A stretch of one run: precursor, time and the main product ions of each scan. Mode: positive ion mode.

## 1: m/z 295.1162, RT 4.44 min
295.1154,100
277.1068,68
189.0900,65
235.0947,61
217.0841,55
175.0746,47
231.1005,40
235.0586,38
249.1112,37
203.1057,36
277.1432,36
203.0692,34
161.0954,34
147.0796,30
217.1208,28
263.0927,27
175.1112,25
189.0544,25
207.1005,25
277.0714,23
161.0590,23
245.0787,21

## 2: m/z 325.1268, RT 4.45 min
325.1239,100
307.1151,59
247.0954,53
219.1003,46
201.0900,40
261.1111,37
233.0792,36
191.0691,34
289.1058,34
275.0905,34
293.1027,32
229.0853,32
187.0744,31
205.0853,31
247.0597,30
265.1042,29
275.0571,28
307.1526,27
279.1215,27
163.0748,27
177.0901,27
219.0655,26

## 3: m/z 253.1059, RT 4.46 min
253.1057,100
193.0850,94
235.0956,70
207.1008,68
221.0788,53
175.0746,47
147.0798,46
119.0850,41
165.0904,39
151.0748,38
189.0902,37
193.0489,37
235.1315,35
161.0955,30
179.0695,29
217.1215,28
161.0594,27
105.0695,26
175.1109,26
133.1006,23
133.0644,23
179.1057,23

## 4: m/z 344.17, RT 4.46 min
309.1315,100
291.1212,57
309.0951,50
327.1425,42
249.1111,40
263.1265,39
327.1056,35
249.0747,33
231.1008,32
281.1005,31
277.1056,29
281.1369,25
203.1058,24
295.0800,24
267.0858,24
189.0903,23
245.1162,22
277.0697,22
295.1158,21
263.0903,20
221.0812,19
267.1210,19

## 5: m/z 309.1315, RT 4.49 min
309.1292,100
291.1218,63
231.0995,56
203.1053,46
189.0900,44
245.1154,42
249.1104,42
231.0626,37
203.0689,35
291.0851,33
175.0747,33
263.1269,30
277.0718,29
249.0734,29
277.1102,29
217.0846,28
161.0956,28
147.0798,27
273.1113,26
185.0948,25
175.1112,24
217.1210,24

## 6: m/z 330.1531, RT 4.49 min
295.1159,100
313.1263,52
235.0958,47
277.1058,45
249.1114,40
263.0902,38
267.1216,34
295.1521,34
281.1007,34
217.0853,30
189.0902,29
207.1007,29
277.1419,28
253.1066,24
175.0749,22
193.0854,22
235.0603,19
231.1008,18
203.1059,18
313.0894,17
221.1165,16
295.0804,15

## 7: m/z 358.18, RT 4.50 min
323.1110,100
323.1474,73
341.1215,54
305.1365,53
263.0903,53
305.1002,40
295.1157,39
277.1056,38
291.0847,35
309.0952,35
277.1421,29
231.1013,28
235.0953,28
249.1114,27
245.1164,27
259.1316,26
217.0852,24
281.1010,24
341.1590,24
263.1252,24
175.0749,24
245.0802,22

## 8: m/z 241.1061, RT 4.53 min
181.0853,100
163.0748,51
209.0800,45
139.0748,39
223.0961,39
195.1009,37
135.0799,36
167.0698,27
241.1064,26
177.0904,22
121.0643,20
149.0591,18
107.0851,18
191.0697,17
223.1317,16
153.0904,15
149.0955,15
93.0697,14
205.0854,12
181.0499,11
125.0594,11
121.1008,11

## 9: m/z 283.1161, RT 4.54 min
205.0852,100
283.1142,86
177.0904,85
163.0748,68
265.1054,68
223.0954,61
251.0900,47
219.1010,47
237.1112,45
233.0796,43
191.1058,40
135.0798,40
191.0691,39
265.1464,37
205.1210,35
247.1325,35
247.0949,33
149.0954,33
159.0800,32
223.0603,32
161.0952,29
149.0592,28

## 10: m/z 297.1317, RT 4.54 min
219.1008,100
279.1214,87
297.1294,78
233.1163,70
177.0902,64
191.1059,63
173.0955,60
219.0652,60
177.0540,55
191.0695,54
261.1110,52
237.0742,49
205.0847,47
201.0896,47
247.0953,43
163.0746,41
205.1214,40
159.0801,39
237.1108,39
145.1006,36
109.0644,35
205.0484,34

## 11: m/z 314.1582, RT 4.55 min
279.1213,100
297.1316,68
233.1162,42
261.1108,41
219.1007,36
251.1268,34
297.0956,30
237.1115,30
191.1058,28
279.0855,27
219.0650,20
247.0952,19
201.0902,18
205.1218,18
282.0970,16
251.0904,16
265.1053,16
173.0954,16
237.0756,16
177.0903,16
215.1069,15
205.0855,15

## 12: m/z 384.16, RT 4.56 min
349.1267,100
367.1375,53
349.1640,53
303.1213,50
331.1158,41
289.1057,36
331.1530,35
321.1316,34
243.1000,29
271.0956,28
257.1162,26
215.1061,25
261.1112,24
285.1109,23
335.1111,22
307.1166,22
275.1240,22
367.1752,21
303.1571,21
275.0941,20
317.1002,20
321.0958,19

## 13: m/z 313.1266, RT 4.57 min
235.0952,100
217.0859,75
189.0902,74
175.0745,72
263.0900,72
193.0851,70
295.1149,66
207.1009,66
281.1004,60
221.0797,57
207.0645,56
161.0954,55
120.0803,54
253.1062,48
203.0697,48
249.1115,46
221.1159,44
161.0591,44
99.0435,44
235.0596,43
277.1075,42
217.1208,42

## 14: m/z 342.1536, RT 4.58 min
307.1156,100
325.1263,61
307.1521,50
279.1211,42
261.1107,41
247.0954,39
289.1053,39
293.1006,32
289.1417,31
265.1057,31
219.1003,23
201.0900,22
275.0897,21
325.1631,19
229.0853,19
233.1159,18
205.0850,17
215.1051,17
261.1464,16
307.0792,16
233.0804,16
325.0898,15

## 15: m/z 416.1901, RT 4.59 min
381.1559,100
363.1423,83
303.1209,76
381.1109,69
321.0950,61
335.1472,57
349.0897,56
335.1102,51
349.1279,47
317.1368,45
293.1024,40
367.1002,39
321.1320,39
275.0915,39
363.1047,38
257.1173,36
261.0744,35
339.1061,34
303.0844,34
275.1260,33
175.0745,33
353.1214,33

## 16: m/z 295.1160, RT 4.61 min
295.1147,100
217.0848,85
277.1058,71
189.0900,68
235.0943,59
175.0745,55
231.1007,51
277.1421,50
161.0955,48
249.1100,46
263.0923,37
203.1052,37
217.1201,36
235.0590,35
203.0687,34
277.0701,33
147.0796,31
245.0790,30
163.0745,29
259.0955,28
217.0501,27
161.0590,26

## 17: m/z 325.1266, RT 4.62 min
325.1236,100
307.1155,56
247.0954,50
219.1003,39
205.0845,36
187.0744,33
261.1105,33
293.1018,33
307.1522,33
173.0952,32
201.0902,30
279.1211,30
177.0901,30
265.1032,29
275.0905,28
159.0797,28
233.0791,27
247.0581,27
289.1107,27
191.0688,27
229.0853,26
289.1397,26

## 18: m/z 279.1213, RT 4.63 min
279.1213,100
219.0999,52
261.1110,52
233.1160,48
265.0448,47
219.0636,39
173.0953,38
201.0900,37
247.0565,35
261.0748,31
159.0796,27
191.1053,26
215.1057,26
233.0801,22
187.1108,21
191.0688,21
177.0902,20
203.0327,20
201.0535,19
145.1007,18
205.0837,17
131.0851,17

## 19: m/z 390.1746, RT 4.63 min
355.1374,100
337.1262,95
295.0798,68
323.1109,67
295.1162,67
277.1052,65
305.1003,49
355.1003,48
323.0741,46
341.0852,44
291.1210,40
249.1105,39
309.0951,38
231.1015,38
263.0894,37
337.1629,37
167.0694,37
313.0898,37
263.0543,37
207.0636,35
249.0748,35
221.0799,34

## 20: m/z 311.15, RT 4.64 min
293.1365,100
191.0694,97
233.0795,95
205.0847,93
279.0854,78
293.1003,74
233.1159,70
251.0897,68
173.0954,67
215.1056,63
177.0903,61
275.1261,61
191.1054,59
219.0636,58
163.0746,57
219.1004,56
187.1110,53
205.1210,52
247.1318,52
189.0903,50
261.0747,48
109.0644,45

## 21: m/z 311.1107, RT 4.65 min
293.1369,100
311.1086,100
233.0792,100
205.0853,95
233.1156,79
279.0855,74
163.0748,71
293.1008,71
191.0690,67
215.1054,65
173.0955,63
251.0887,60
261.0746,57
219.0639,57
187.1105,56
177.0902,56
247.1322,55
191.1056,54
219.1005,53
159.0798,51
247.0951,51
189.0898,50

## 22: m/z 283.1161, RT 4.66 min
205.0851,100
177.0902,76
283.1136,75
223.0950,73
265.1057,70
163.0747,67
251.0895,54
237.1113,53
265.1426,52
233.0799,50
191.0694,49
191.1058,49
219.1011,48
135.0798,42
205.1215,37
159.0798,36
223.0602,35
247.1321,35
219.1365,33
149.0957,32
187.0747,31
107.0851,29

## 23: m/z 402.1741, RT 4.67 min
367.1375,100
349.1266,89
321.1320,61
307.1158,61
289.1055,61
367.0997,59
349.1636,58
261.1111,54
335.1111,53
339.1419,47
303.1216,44
367.1747,43
247.0957,41
353.1219,41
307.0789,40
317.1001,40
279.1214,40
331.1154,38
275.0901,38
271.0952,38
233.1160,35
353.0846,35

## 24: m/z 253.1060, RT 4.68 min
253.1055,100
207.1007,73
193.0848,67
235.0957,51
221.0794,47
147.0798,45
175.0748,42
235.1315,37
161.0956,32
165.0902,32
189.0902,32
119.0851,29
175.1110,28
179.0695,27
193.0487,25
151.0748,24
133.1005,22
161.0592,21
193.1213,19
179.1055,19
105.0694,19
189.1264,18

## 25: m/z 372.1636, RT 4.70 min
337.1265,100
277.1057,52
319.1160,50
337.1631,48
291.1213,47
319.1530,47
355.1371,46
305.1003,39
309.1315,39
259.0954,37
323.1112,36
231.1004,30
277.0694,29
249.1111,25
295.1161,25
217.0855,24
245.1159,23
273.1117,22
189.0896,22
337.0894,20
301.1415,20
259.1309,19

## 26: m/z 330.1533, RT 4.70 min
295.1160,100
313.1262,63
235.0955,50
295.1521,47
267.1215,44
277.1057,43
249.1110,39
281.1007,39
263.0902,38
207.1008,35
253.1060,35
217.0855,33
277.1418,30
167.0698,30
193.0851,30
189.0901,26
175.0746,23
217.1213,23
221.0802,21
235.0601,20
221.1159,20
179.1061,20

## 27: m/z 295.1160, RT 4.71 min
295.1149,100
277.1057,71
217.0851,67
235.0948,63
189.0899,56
175.0747,51
249.1111,47
277.1422,47
263.0912,46
231.1011,44
161.0955,43
203.1057,41
217.1207,37
203.0688,34
235.0590,33
277.0693,30
245.0790,30
147.0798,30
175.1109,28
193.0849,28
161.0592,27
217.0497,26

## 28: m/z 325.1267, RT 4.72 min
325.1241,100
247.0953,56
205.0850,55
307.1162,51
261.1111,47
201.0901,40
219.1005,39
293.1013,38
173.0956,35
187.0746,33
177.0904,32
279.1213,32
275.0905,31
219.0646,31
229.0853,30
159.0797,30
289.1053,29
265.1030,28
233.1159,28
289.1418,28
229.1215,27
163.0750,26

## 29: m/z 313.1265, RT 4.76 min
235.0959,100
217.0854,75
175.0748,75
263.0902,69
193.0853,67
221.0801,63
281.0997,62
207.1004,57
189.0901,55
295.1157,51
249.1114,50
161.0954,49
147.0798,48
253.1049,46
203.0694,43
109.0643,42
277.1419,42
277.1058,40
179.0694,37
165.0904,37
161.0593,36
203.1061,34

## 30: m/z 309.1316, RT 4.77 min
309.1299,100
291.1215,57
231.1002,56
203.1055,44
189.0902,43
263.1265,39
245.1160,35
291.0846,34
249.1098,31
231.0635,31
161.0954,29
203.0693,28
249.0732,28
175.0746,28
273.1110,28
217.0856,27
189.0535,26
277.1087,26
185.0955,24
161.0592,22
199.1111,21
291.1574,20

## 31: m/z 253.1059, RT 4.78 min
253.1057,100
207.1008,80
193.0848,46
235.0957,36
175.0746,34
221.0792,31
147.0798,29
235.1315,23
165.0904,22
189.0900,20
161.0953,18
119.0850,18
179.0692,18
151.0748,17
175.1108,17
193.0488,17
179.1058,16
217.1213,15
133.1005,15
161.0590,15
189.1264,14
193.1211,14

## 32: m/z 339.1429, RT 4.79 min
339.1397,100
321.1311,62
261.1112,49
275.1268,41
215.1062,37
261.0750,34
201.0903,34
289.1058,34
243.1007,30
173.0957,29
205.0848,27
303.1212,27
233.1156,27
189.0902,26
279.1211,25
293.1378,24
233.0799,24
191.1059,23
175.0748,23
177.0904,23
307.1160,23
191.0694,23

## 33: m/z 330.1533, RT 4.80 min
295.1156,100
167.0697,71
313.1258,64
235.0957,58
267.1211,54
295.1520,50
249.1111,44
281.1003,42
277.1416,41
193.0852,39
263.0898,37
277.1055,35
207.1008,34
253.1058,33
217.0856,32
189.0903,28
175.0747,27
217.1212,24
203.1057,22
221.1162,20
249.1476,20
235.1317,20

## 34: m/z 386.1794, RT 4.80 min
351.1425,100
333.1315,59
291.1213,47
351.1053,47
305.1367,45
273.1107,41
369.1533,33
323.1481,32
291.0848,32
245.1167,31
319.1161,29
287.1263,28
259.1317,25
333.1689,24
231.1008,23
263.1259,23
337.0901,23
323.1111,22
273.0745,22
337.1274,22
305.1007,21
263.0905,21

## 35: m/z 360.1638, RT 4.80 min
325.1268,100
265.1059,62
293.1004,51
307.1160,50
311.1111,46
279.1213,43
247.0952,42
219.1011,37
297.1313,36
307.1523,31
343.1380,28
325.1626,27
275.0902,26
205.0854,26
191.1059,25
177.0902,25
233.0800,25
283.1159,24
237.1112,24
261.1112,24
167.0698,22
163.0749,22

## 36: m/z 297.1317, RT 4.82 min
219.1008,100
279.1211,85
297.1302,79
191.1060,68
233.1165,59
177.0903,52
201.0902,52
237.1109,51
173.0953,51
247.0953,49
205.0854,49
261.1110,42
251.1262,41
265.1060,41
159.0798,39
191.0697,38
237.0750,35
149.0955,35
177.0540,34
219.0659,34
163.0748,33
145.1012,32

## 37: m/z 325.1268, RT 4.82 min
325.1241,100
247.0949,62
307.1156,46
205.0851,39
265.1061,36
219.1002,35
201.0900,33
173.0955,31
279.1211,31
233.0790,30
261.1113,30
275.0905,30
177.0902,29
187.0742,28
159.0799,28
229.0849,28
293.1007,28
215.1058,27
163.0750,26
307.1522,25
219.0648,25
247.1319,24

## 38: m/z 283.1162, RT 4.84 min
205.0851,100
177.0902,87
265.1058,76
283.1119,73
223.0955,69
163.0748,56
191.0696,53
265.1422,51
237.1112,50
233.0801,50
191.1057,48
247.1321,48
251.0887,47
219.1012,46
135.0800,45
205.1216,38
219.1367,38
149.0957,35
181.0852,33
209.0800,33
107.0851,33
223.0602,32

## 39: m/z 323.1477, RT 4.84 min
323.1459,100
305.1367,49
245.1161,41
245.0795,38
305.1004,35
203.1057,34
259.1311,33
203.0696,32
217.0856,32
175.0745,32
217.1206,28
263.0895,28
263.1256,27
291.0860,26
287.1262,26
189.0904,24
277.1374,24
277.1054,24
245.0430,23
161.0952,23
231.0630,22
199.1104,22

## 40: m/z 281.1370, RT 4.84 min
281.1358,100
263.1269,88
175.0748,59
203.1058,59
221.0773,58
217.1215,57
203.0695,54
161.0954,49
175.1108,49
245.1163,46
263.0905,45
235.1319,42
221.1134,41
235.0959,39
189.0901,39
193.0848,39
249.0734,37
161.0592,34
221.0453,31
147.0798,30
179.1061,29
177.0900,26

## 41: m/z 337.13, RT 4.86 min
337.1250,100
319.1531,38
259.0950,30
319.1165,30
231.0998,23
273.1116,21
301.1419,20
319.0795,19
259.0600,19
259.1301,19
305.1047,18
213.0900,17
277.1068,17
245.1145,16
287.0906,16
231.0635,16
189.0899,16
175.0741,15
217.0845,15
245.0784,15
173.0952,15
291.1210,15

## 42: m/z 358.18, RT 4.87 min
323.1475,100
323.1106,93
305.1366,73
263.0901,54
309.0952,49
295.1158,45
341.1213,45
277.1416,44
245.1164,43
341.1585,41
291.0848,40
340.1879,39
263.1264,38
277.1056,38
305.1003,37
245.0800,34
291.1209,33
281.1002,33
235.0956,32
217.0854,31
309.1316,29
203.1058,28

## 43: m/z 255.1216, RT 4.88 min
177.0904,100
237.1113,95
195.1005,91
191.1059,69
223.0979,65
149.0956,58
135.0797,51
209.1162,48
163.0747,46
107.0852,46
219.1014,42
241.0698,40
205.0852,40
195.0648,39
181.0856,38
149.0592,32
163.1111,32
177.0544,29
159.0800,28
121.0643,27
105.0695,26
109.0645,25

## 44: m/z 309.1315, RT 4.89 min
309.1301,100
231.1006,64
291.1215,60
203.1056,46
189.0900,42
249.1104,42
263.1270,37
245.1159,35
291.0849,34
217.0851,33
277.1071,33
175.0748,31
203.0691,31
161.0955,31
249.0738,28
231.0646,28
273.1109,26
175.1111,25
189.0542,25
161.0590,24
213.0902,24
185.0957,22

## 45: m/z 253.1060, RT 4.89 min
193.0851,100
253.1057,84
175.0748,83
221.0797,76
235.0956,68
147.0799,66
207.1004,64
235.1316,60
165.0905,58
175.1109,52
151.0747,50
193.0487,45
161.0955,43
119.0851,43
179.0693,42
217.1216,41
137.0593,39
133.1005,36
193.1212,34
189.0903,33
105.0695,32
133.0643,32

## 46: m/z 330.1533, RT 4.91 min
295.1161,100
313.1263,61
235.0957,55
267.1218,47
295.1522,46
281.1009,44
263.0904,41
277.1059,36
249.1112,36
253.1060,33
217.0854,32
277.1421,32
207.1007,31
189.0903,26
193.0852,24
235.1314,22
175.0747,21
221.1156,19
203.1061,18
147.0800,18
221.0806,18
217.1210,17

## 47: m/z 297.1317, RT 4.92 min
219.1008,100
279.1214,81
297.1299,67
191.1059,67
237.1112,60
233.1165,59
177.0902,58
205.0850,57
247.0953,46
159.0801,46
173.0956,46
201.0902,45
219.0658,44
265.1064,43
261.1109,40
163.0749,39
135.0798,38
251.1269,38
191.0695,38
237.0750,35
177.0541,32
205.0491,31

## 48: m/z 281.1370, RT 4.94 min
281.1359,100
263.1267,90
203.1059,68
161.0956,62
221.0798,59
221.1161,58
175.0748,56
175.1110,54
203.0695,53
217.1216,53
235.1325,46
249.0733,42
235.0965,41
189.0902,41
263.0901,41
245.1161,40
161.0591,39
179.1059,37
207.1004,33
147.0801,33
119.0850,31
193.0851,29

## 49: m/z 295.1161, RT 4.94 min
295.1151,100
235.0593,90
217.0850,64
189.0903,59
277.1057,55
235.0950,53
175.0746,50
249.1107,48
277.1424,46
217.1209,42
203.1057,39
161.0954,36
263.0884,36
231.1008,34
207.1009,32
175.1109,32
203.0690,31
147.0803,29
193.0853,29
245.0795,27
259.1315,26
221.0802,26

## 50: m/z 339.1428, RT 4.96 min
339.1400,100
261.1104,61
321.1314,45
201.0905,41
219.1004,38
243.1005,38
275.1269,38
307.1172,37
215.1059,36
247.0949,34
233.0793,34
173.0952,32
187.1108,32
233.1158,31
219.0652,31
161.0955,31
261.0735,30
289.1057,30
303.1208,29
109.0645,28
307.0795,28
261.0388,27

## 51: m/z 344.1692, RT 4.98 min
309.1313,100
291.1211,57
277.1055,50
249.1109,46
327.1421,44
263.1266,40
231.1007,35
295.1158,35
221.1163,30
281.1369,30
203.1060,26
309.0950,25
189.0902,23
259.0953,22
235.0958,21
267.1211,20
291.1570,19
249.0748,19
309.1679,19
245.1162,19
295.0798,18
207.1003,18

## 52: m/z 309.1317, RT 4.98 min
309.1302,100
291.1216,65
231.1007,60
203.1057,50
249.1107,40
189.0901,37
245.1157,37
231.0648,33
263.1259,32
277.1034,31
161.0955,31
217.0846,29
203.0690,29
217.1214,28
277.0694,27
185.0946,26
175.1112,25
273.1113,24
273.1443,23
213.0903,23
249.0728,23
189.0538,22

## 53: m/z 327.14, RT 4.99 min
249.1109,100
231.1008,83
189.0902,82
277.1055,78
203.1056,74
309.1310,73
161.0956,61
217.0849,60
235.0946,58
291.1209,58
221.0802,58
327.1367,56
249.0741,54
263.1263,53
221.1161,51
235.0588,50
295.0796,48
189.0536,48
207.0645,47
175.0746,47
161.0590,44
147.0798,44

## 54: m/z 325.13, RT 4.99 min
247.0951,100
205.0850,74
307.1158,69
293.1013,68
307.1524,66
201.0902,61
265.1065,60
219.1008,59
275.0903,53
229.0851,52
280.0588,52
159.0799,45
187.0747,43
177.0906,43
233.1162,43
109.0645,42
289.1421,42
279.1217,40
247.1312,39
173.0957,39
163.0745,39
161.0954,38

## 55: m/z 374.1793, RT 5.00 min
339.1425,100
321.1314,68
307.1159,49
261.1108,49
293.1364,49
279.1213,49
339.1054,42
325.0901,38
279.0852,36
233.1162,36
289.1057,35
325.1270,33
219.1005,33
311.1475,31
307.0795,31
201.0898,30
293.1004,30
311.1103,28
357.1537,28
215.1060,28
275.1264,27
265.1060,27

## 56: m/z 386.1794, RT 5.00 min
351.1423,100
333.1315,60
291.1211,50
319.1161,50
369.1533,49
305.1366,47
351.1049,42
323.1474,37
245.1170,36
273.1106,34
337.1272,33
287.1257,33
333.1681,32
351.1796,30
291.0848,29
277.1057,29
203.1054,26
337.0898,25
301.1049,25
259.1317,25
227.1069,24
323.1102,24

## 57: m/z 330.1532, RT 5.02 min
295.1159,100
313.1261,65
235.0955,52
267.1213,52
281.1007,52
295.1522,50
263.0901,43
249.1109,42
253.1063,40
277.1417,39
207.1005,35
277.1056,35
189.0903,32
217.0855,32
193.0853,25
221.1159,25
175.0745,25
221.0802,23
217.1213,23
203.1056,22
235.1314,20
161.0955,19

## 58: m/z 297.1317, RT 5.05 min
219.1008,100
279.1210,75
177.0902,71
191.1057,67
297.1301,67
237.1108,60
233.1163,54
205.0852,54
173.0955,49
265.1052,48
261.1108,48
159.0800,47
247.0951,46
251.1267,45
201.0902,42
237.0744,36
191.0693,35
219.0661,34
145.1005,32
205.1213,32
163.0750,32
135.0798,31

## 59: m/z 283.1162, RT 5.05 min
205.0851,100
223.0956,82
177.0903,77
251.0896,70
163.0749,66
265.1057,60
191.0691,54
283.1148,52
265.1422,50
191.1059,50
135.0798,50
247.1322,48
205.1214,46
237.1110,44
233.0805,44
209.0432,43
149.0955,40
219.1009,40
159.0800,35
187.1112,33
161.0957,32
219.1365,32

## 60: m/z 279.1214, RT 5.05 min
279.1195,100
219.1004,51
261.1111,50
219.0645,44
233.1162,38
173.0953,35
201.0900,33
215.1057,32
177.0902,27
191.1054,27
159.0801,25
187.1112,25
261.0745,22
191.0692,20
205.0849,20
145.1008,19
247.0937,17
233.0806,16
201.0535,16
261.1476,16
163.0749,15
247.0568,14

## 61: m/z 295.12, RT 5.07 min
217.0850,100
235.0953,95
277.1420,84
277.1055,80
189.0901,80
175.0747,76
249.1106,72
263.0902,70
217.1210,66
203.0693,64
203.1057,58
217.0496,56
161.0953,55
231.1012,53
147.0799,50
235.0595,49
259.1312,46
235.1315,45
249.1478,43
245.0788,43
231.1369,42
175.1110,40

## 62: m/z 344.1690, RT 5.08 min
309.1314,100
327.1425,50
291.1211,50
249.1110,47
277.1055,44
231.1007,38
281.1370,35
263.1265,34
295.1159,31
309.0950,26
203.1055,25
189.0901,24
221.1163,24
295.0796,23
207.1004,21
291.1575,21
259.0955,21
249.0749,20
235.0959,20
267.1213,19
327.1057,18
217.0854,18

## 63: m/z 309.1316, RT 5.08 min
309.1300,100
231.1004,53
291.1211,51
189.0900,47
203.1056,42
249.1108,38
263.1263,32
245.1160,30
217.0851,30
235.0595,28
291.1575,27
161.0954,27
277.1064,26
175.0746,25
277.0692,25
273.1107,25
203.0692,24
259.0953,23
231.0647,23
157.1002,22
175.1109,22
249.0733,21

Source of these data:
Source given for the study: environmental samples
Instrument: Q Exactive
Run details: material: soil dissolved organic matter; extract: solid phase extraction (PPL), methanol; method: C18 reverse phase, positive mode, Q Exactive
Project: Soil DOM
Accession: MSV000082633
